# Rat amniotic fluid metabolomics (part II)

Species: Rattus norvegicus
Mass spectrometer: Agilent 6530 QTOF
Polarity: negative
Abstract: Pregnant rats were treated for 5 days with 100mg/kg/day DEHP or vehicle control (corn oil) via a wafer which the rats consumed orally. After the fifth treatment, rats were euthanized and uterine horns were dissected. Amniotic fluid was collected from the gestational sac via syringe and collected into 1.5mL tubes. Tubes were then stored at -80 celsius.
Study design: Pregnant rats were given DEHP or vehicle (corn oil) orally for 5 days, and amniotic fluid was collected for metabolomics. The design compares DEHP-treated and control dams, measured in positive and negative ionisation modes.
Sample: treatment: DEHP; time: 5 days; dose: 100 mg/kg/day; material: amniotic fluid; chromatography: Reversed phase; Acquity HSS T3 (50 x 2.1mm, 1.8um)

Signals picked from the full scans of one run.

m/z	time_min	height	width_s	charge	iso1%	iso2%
269.841	21.15	1.0e3	12	-	-	-
316.948	21.15	1.0e3	27	-	-	-
154.999	21.16	1.3e3	10	-	-	-
215.870	21.16	1.3e3	30	-	-	-
315.254	21.19	3.3e3	4	1	20	-
285.207	21.20	1.4e3	5	-	-	-
218.965	21.20	1.2e3	5	-	-	-
136.892	21.23	1.7e3	14	-	-	-
238.932	21.23	1.2e3	81	-	-	-
372.901	21.25	1.9e3	290	-	-	-
415.317	21.25	1.4e3	5	-	-	-
246.887	21.25	9.6e2	38	-	-	-
184.912	21.27	9.8e2	33	-	-	-
224.062	21.28	1.3e3	24	-	-	-
300.902	21.32	1.4e3	62	-	-	-
154.993	21.32	1.2e3	7	-	-	-
502.269	21.32	2.0e3	4	-	-	-
580.286	21.32	1.2e3	4	-	-	-
136.893	21.34	1.9e3	8	-	-	-
129.972	21.36	1.2e3	10	-	-	-
300.904	21.36	1.1e3	4	-	-	-
225.066	21.36	9.6e2	18	-	-	-
339.214	21.37	1.5e3	5	-	-	-
288.620	21.37	9.6e2	15	-	-	-
391.282	21.39	1.3e3	18	-	-	-
365.199	21.39	1.2e3	6	-	-	-
536.298	21.41	1.8e3	8	1	36	-
269.839	21.42	1.4e3	14	-	-	-
232.915	21.45	2.3e3	45	-	-	-
257.212	21.45	1.1e3	38	-	-	-
276.160	21.46	1.3e3	4	-	-	-
266.152	21.47	1.4e3	25	-	-	-
445.259	21.47	1.4e3	4	-	-	-
184.915	21.47	1.1e3	10	-	-	-
581.241	21.48	9.5e2	6	-	-	-
269.212	21.49	2.7e3	4	1	17	-
490.220	21.50	1.5e3	4	-	-	-
474.227	21.50	1.0e3	2	-	-	-
243.196	21.51	2.1e3	4	-	-	-
295.228	21.51	1.0e3	3	-	-	-
155.000	21.55	1.1e3	6	-	-	-
304.914	21.56	2.9e3	349	-	-	-
280.622	21.56	1.5e3	34	-	-	-
281.864	21.56	1.3e3	97	-	-	-
598.246	21.57	1.2e3	4	1	54	-
572.254	21.57	1.0e3	4	-	-	-
638.243	21.57	9.4e2	4	-	-	-
642.255	21.57	2.5e3	4	1	47	-
570.259	21.57	2.5e3	4	-	-	-
584.229	21.57	2.2e3	3	1	31	-
648.274	21.57	1.9e3	4	1	38	-
415.247	21.57	1.5e3	3	1	33	-
710.244	21.57	1.4e3	4	1	35	-
452.280	21.57	1.4e3	4	-	-	-
979.601	21.57	1.2e3	3	-	-	-
536.300	21.59	4.8e3	4	1	27	-
257.819	21.59	1.1e3	20	-	-	-
343.864	21.59	9.4e2	33	-	-	-
586.313	21.61	2.7e3	4	1	38	-
562.315	21.62	4.9e3	4	1	29	-
438.265	21.62	2.0e3	3	1	42	-
114.934	21.62	1.5e3	60	-	-	-
424.249	21.62	1.1e3	4	-	-	-
414.889	21.63	1.0e3	16	-	-	-
311.222	21.64	1.5e3	2	-	-	-
498.262	21.64	1.0e3	4	1	32	-
194.920	21.65	1.0e3	12	-	-	-
221.843	21.65	1.0e3	30	-	-	-
528.286	21.66	3.7e3	5	-	-	-
606.302	21.66	2.1e3	4	1	38	-
440.888	21.66	1.5e3	166	-	-	-
215.870	21.67	1.6e3	19	-	-	-
299.153	21.67	1.2e3	11	-	-	-
450.264	21.70	2.4e3	4	-	-	-
198.931	21.70	1.2e3	58	-	-	-
184.912	21.70	1.1e3	21	-	-	-
446.904	21.70	9.4e2	18	-	-	-
397.239	21.72	5.0e3	3	1	32	-
248.961	21.72	2.5e3	52	-	-	-
508.874	21.73	1.2e3	137	-	-	-
285.240	21.73	9.9e2	3	-	-	-
379.268	21.74	1.6e3	14	-	-	-
540.321	21.74	1.5e3	8	-	-	-
596.269	21.74	1.0e3	6	-	-	-
346.900	21.74	9.9e2	30	-	-	-
295.228	21.76	1.3e3	10	-	-	-
246.887	21.76	1.1e3	5	-	-	-
465.102	21.76	9.9e2	4	-	-	-
347.100	21.76	9.4e2	3	-	-	-
576.286	21.77	3.8e3	4	1	33	33
329.126	21.77	3.6e3	4	-	-	-
299.096	21.77	3.3e3	3	-	-	-
654.303	21.77	2.5e3	4	1	25	-
267.158	21.77	2.2e3	4	-	-	-
318.069	21.77	2.1e3	4	-	-	-
397.116	21.77	1.6e3	4	-	-	-
319.092	21.77	1.1e3	4	-	-	-
328.098	21.77	2.4e3	3	-	-	-
620.274	21.77	1.2e3	5	-	-	-
552.286	21.78	5.0e3	4	1	32	45
